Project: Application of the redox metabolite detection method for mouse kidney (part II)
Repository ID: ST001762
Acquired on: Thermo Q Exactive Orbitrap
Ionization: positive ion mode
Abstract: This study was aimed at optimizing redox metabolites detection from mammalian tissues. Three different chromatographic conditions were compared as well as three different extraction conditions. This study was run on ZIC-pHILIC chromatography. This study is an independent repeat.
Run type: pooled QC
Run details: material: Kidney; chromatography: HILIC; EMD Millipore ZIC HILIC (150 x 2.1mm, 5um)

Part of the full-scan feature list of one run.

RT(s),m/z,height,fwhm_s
835,714.644,3.4e5,29
835,779.519,2.0e5,15
835,714.476,1.8e5,11
835,779.701,1.2e5,35
835,659.826,1.1e5,38
837,177.102,2.3e5,57
837,779.429,1.6e5,12
837,779.609,1.3e5,19
837,261.121,7.0e4,107
839,714.811,3.6e5,20
839,714.560,3.1e5,20
839,307.161,1.6e5,31
839,715.061,1.2e5,10
839,793.498,9.1e4,31
842,881.384,9.8e4,19
842,199.132,7.0e4,22
843,835.205,9.8e4,11
845,659.672,1.1e5,35
846,155.127,7.9e5,22
846,160.076,6.2e5,59
846,129.102,2.4e5,23
846,137.103,2.0e5,20
846,991.680,1.7e5,34
846,881.661,1.5e5,9
846,933.228,1.4e5,20
846,226.086,1.3e5,21
846,659.902,1.3e5,24
846,358.201,1.2e5,18
846,933.582,1.1e5,13
846,714.394,9.4e4,15
846,210.108,9.0e4,22
846,769.243,8.2e4,18
846,318.213,8.0e4,19
846,291.024,7.5e4,25
846,249.067,7.5e4,19
848,169.095,8.6e5,23
848,991.808,1.8e5,7
848,84.081,1.5e5,21
848,209.075,1.2e5,21
848,148.110,1.0e5,21
848,297.041,8.8e4,22
848,289.053,6.4e4,19
849,260.171,5.0e5,23
849,191.077,4.9e5,25
849,231.069,2.2e5,22
849,225.052,1.7e5,25
849,714.978,1.6e5,29
849,769.152,1.3e5,16
849,991.492,1.2e5,19
849,793.546,8.5e4,25
849,659.980,7.9e4,19
849,147.119,7.2e4,16
849,779.792,7.2e4,35
849,203.070,7.2e4,23
851,991.617,2.0e5,24
851,933.406,1.4e5,21
851,881.604,1.4e5,22
851,705.057,1.3e5,19
851,705.307,1.1e5,35
852,705.141,1.3e5,31
852,881.549,1.1e5,33
852,933.523,1.1e5,24
852,363.047,8.6e4,25
852,147.108,7.7e4,7
854,705.223,1.3e5,31
854,991.930,1.2e5,9
855,705.390,8.5e4,31
857,123.594,1.2e5,19
858,355.155,2.3e5,87
861,659.593,6.6e4,15
863,218.186,1.6e5,69
863,881.716,7.0e4,19
869,122.006,6.8e4,312
872,881.658,8.8e4,10
873,255.097,8.0e5,36
875,175.109,1.9e5,30
875,340.268,6.6e4,282
878,175.107,1.1e5,28
878,933.287,8.3e4,7
878,175.131,7.1e4,28
879,175.129,1.1e5,30
882,158.092,1.6e5,27
882,86.060,6.2e4,215
885,176.116,5.8e5,28
885,197.101,4.4e5,22
885,70.065,1.2e5,25
885,991.806,1.2e5,10
885,96.957,1.1e5,397
885,175.057,6.8e4,27
886,175.111,2.8e5,25
886,219.083,1.8e5,21
886,130.097,1.3e5,28
888,532.385,6.3e4,84
889,184.124,1.6e5,27
889,714.727,7.4e4,12
889,128.071,6.3e4,249
897,98.984,9.7e4,36
900,162.907,1.4e5,210
916,189.135,1.6e5,24
927,184.889,1.3e5,205
937,118.086,1.8e5,6
945,139.018,8.5e4,120
946,141.051,6.5e4,302
981,98.984,9.0e4,166
1014,120.102,2.6e5,205
1024,115.964,6.4e4,304
1029,339.264,2.5e5,304
1029,275.208,6.4e4,49
1051,373.945,7.1e4,175
1053,346.982,1.8e5,210
1053,179.990,6.9e4,192
1054,311.945,1.5e5,205
1056,259.916,6.5e4,39
1062,351.937,3.1e5,222
1063,257.967,1.5e5,234
1063,277.957,6.6e4,175
1065,181.939,1.5e5,37
1069,274.994,7.3e4,157
1080,378.901,1.3e5,196
1081,375.937,9.6e4,223
1081,452.881,9.0e4,231
1084,297.960,1.0e5,199
1086,251.978,9.3e4,177
1090,250.994,9.9e4,169
1092,164.103,1.0e5,60
1095,155.990,1.3e5,163
1102,233.967,3.9e5,199
1102,197.017,1.2e5,172
1102,139.018,8.3e4,100
1104,418.893,1.5e5,192
1105,198.001,1.8e5,220
1110,352.921,1.1e5,249
1111,234.180,1.1e5,61
1116,300.923,8.5e4,138
1117,174.001,2.8e5,177
1123,195.983,7.4e4,102
1125,136.950,1.1e5,305
1126,274.944,2.9e5,193
1126,165.087,2.6e5,43
1128,374.903,3.3e5,207
1131,273.960,3.5e5,195
1131,196.967,1.5e5,120
1131,340.916,1.3e5,82
1140,438.841,7.5e4,91
1141,296.926,3.8e5,85
1141,162.929,3.1e5,388
1143,120.972,8.8e4,384
1144,440.875,6.3e4,22
1147,362.898,2.0e5,46
1147,422.865,1.1e5,70
1149,186.944,1.9e5,54
1149,406.888,9.2e4,24
1150,202.922,4.4e5,45
1150,218.949,2.6e5,49
1150,224.881,9.7e4,34
1150,186.912,7.4e4,21
1150,384.880,6.8e4,16
1152,268.893,3.1e5,27
1152,284.920,1.0e5,16
1152,366.869,8.3e4,18
1152,226.904,6.8e4,21
1152,388.851,6.2e4,13
1153,180.964,2.0e5,58
1153,226.936,1.6e5,25
1153,292.908,1.5e5,18
1153,290.853,9.0e4,15
1153,290.884,7.1e4,27
1153,450.852,6.2e4,15
1155,308.886,2.5e5,21
1155,374.857,2.4e5,16
1155,358.880,1.3e5,19
1155,306.902,1.1e5,16
1155,398.873,9.6e4,16
1156,484.896,3.1e5,51
1156,414.850,1.7e5,16
1156,206.943,1.6e5,58
1156,312.907,1.5e5,52
1156,546.794,1.4e5,21
1156,480.822,1.2e5,21
1156,586.786,8.2e4,22
1158,316.188,1.3e5,61
1158,652.758,1.3e5,13
1158,464.844,8.7e4,18
1158,478.839,7.2e4,18
1159,378.879,1.5e5,54
1161,444.851,1.4e5,49
1161,286.928,1.3e5,51
1162,418.872,6.8e4,48
1164,550.815,8.8e4,55
1167,634.821,1.3e5,39
1167,615.797,9.6e4,16
1167,700.768,7.0e4,45
1167,908.749,6.2e4,33
1168,551.812,1.3e5,27
1168,531.816,1.2e5,43
1168,484.844,1.2e5,27
1168,584.800,9.9e4,45
1168,626.790,6.6e4,40
1168,888.741,6.5e4,37
1169,570.848,5.0e5,42
